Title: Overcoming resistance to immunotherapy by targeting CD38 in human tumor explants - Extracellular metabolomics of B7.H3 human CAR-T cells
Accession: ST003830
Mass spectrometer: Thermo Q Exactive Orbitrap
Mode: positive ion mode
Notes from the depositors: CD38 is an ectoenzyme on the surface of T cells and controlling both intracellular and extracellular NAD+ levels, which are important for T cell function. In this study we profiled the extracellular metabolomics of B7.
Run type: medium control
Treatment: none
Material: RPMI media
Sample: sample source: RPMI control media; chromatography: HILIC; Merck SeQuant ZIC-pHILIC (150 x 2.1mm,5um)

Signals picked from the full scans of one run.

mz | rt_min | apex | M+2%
150.076 | 3.90 | 8.4e6 | -
150.113 | 3.90 | 4.6e6 | -
279.059 | 4.00 | 6.3e6 | -
74.060 | 4.03 | 3.8e6 | -
335.106 | 4.07 | 1.4e8 | 4
172.061 | 4.07 | 1.4e7 | -
215.103 | 4.07 | 7.8e6 | -
402.127 | 4.07 | 5.4e6 | -
213.087 | 4.07 | 4.5e6 | -
137.046 | 4.09 | 5.6e6 | -
251.078 | 4.09 | 4.5e6 | -
157.097 | 4.15 | 2.0e7 | -
232.082 | 4.15 | 1.8e7 | 2
215.139 | 4.15 | 7.6e6 | -
257.077 | 4.17 | 6.1e7 | 1
74.060 | 4.17 | 8.2e6 | -
180.087 | 4.19 | 2.4e8 | 1
124.087 | 4.19 | 7.2e6 | -
130.050 | 4.19 | 4.7e6 | -
125.071 | 4.28 | 8.6e6 | -
130.050 | 4.30 | 1.1e7 | -
112.039 | 4.32 | 3.9e6 | -
112.087 | 4.34 | 1.1e7 | -
73.076 | 4.34 | 9.4e6 | -
137.082 | 4.34 | 6.4e6 | -
98.071 | 4.34 | 6.2e6 | -
140.082 | 4.34 | 5.2e6 | -
101.071 | 4.34 | 4.5e6 | -
126.066 | 4.34 | 4.4e6 | -
97.076 | 4.34 | 4.1e6 | -
151.098 | 4.34 | 4.0e6 | -
110.071 | 4.34 | 3.7e6 | -
143.082 | 4.36 | 8.0e7 | -
125.071 | 4.36 | 8.2e6 | 3
290.123 | 4.40 | 2.5e7 | 2
155.082 | 4.40 | 3.7e6 | -
220.118 | 4.42 | 5.6e7 | 1
410.121 | 4.42 | 4.5e6 | 9
705.226 | 4.42 | 3.8e6 | 13
138.066 | 4.46 | 4.5e6 | -
115.070 | 4.48 | 1.3e7 | -
466.176 | 4.51 | 3.0e7 | 3
114.062 | 4.53 | 5.2e6 | -
115.087 | 4.53 | 4.1e6 | -
218.139 | 4.57 | 3.3e7 | -
114.066 | 4.63 | 1.0e9 | -
227.125 | 4.63 | 7.5e7 | 1
115.063 | 4.63 | 1.1e7 | -
230.144 | 4.63 | 4.5e6 | -
117.085 | 4.65 | 3.3e7 | -
136.048 | 4.65 | 4.2e6 | -
311.146 | 4.65 | 3.8e6 | -
114.070 | 4.69 | 7.8e6 | -
112.087 | 4.69 | 5.6e6 | -
199.091 | 4.71 | 1.1e7 | -
114.063 | 4.71 | 6.2e6 | -
289.055 | 4.72 | 2.5e7 | -
103.054 | 4.72 | 5.5e6 | -
114.063 | 4.72 | 4.1e6 | -
138.066 | 4.74 | 5.9e6 | -
198.088 | 4.76 | 1.3e8 | -
328.139 | 4.78 | 1.7e7 | -
310.130 | 4.78 | 1.0e7 | -
180.077 | 4.78 | 5.0e6 | -
83.060 | 4.78 | 4.3e6 | -
227.085 | 4.82 | 3.9e6 | -
160.043 | 4.84 | 1.1e7 | -
229.155 | 4.84 | 5.6e6 | -
120.085 | 4.84 | 4.6e6 | -
73.076 | 4.84 | 4.0e6 | -
118.065 | 4.86 | 1.9e7 | 6
245.095 | 4.86 | 1.5e7 | -
454.135 | 4.86 | 7.0e6 | -
166.079 | 4.86 | 6.9e6 | -
131.049 | 4.86 | 6.0e6 | -
128.101 | 4.86 | 3.8e6 | -
376.102 | 4.86 | 3.8e6 | -
120.081 | 4.88 | 6.6e8 | -
103.054 | 4.88 | 2.9e7 | -
144.081 | 4.88 | 9.2e6 | -
149.060 | 4.88 | 9.0e6 | -
190.086 | 4.88 | 5.1e6 | -
107.049 | 4.88 | 4.3e6 | -
410.175 | 4.88 | 4.2e6 | -
166.086 | 4.90 | 9.4e8 | -
353.117 | 4.90 | 3.6e8 | 4
121.084 | 4.90 | 5.5e7 | -
129.105 | 4.90 | 4.6e7 | -
391.073 | 4.90 | 4.8e6 | 16
176.114 | 4.92 | 8.8e7 | -
375.099 | 4.92 | 2.2e7 | -
167.084 | 4.92 | 3.8e6 | -
175.110 | 4.95 | 7.3e6 | -
166.081 | 4.95 | 5.1e6 | -
309.127 | 4.97 | 4.2e7 | -
395.127 | 4.97 | 4.1e6 | -
86.060 | 4.99 | 4.7e6 | -
137.046 | 5.03 | 8.3e6 | -
276.144 | 5.09 | 4.6e7 | -
187.108 | 5.09 | 1.9e7 | -
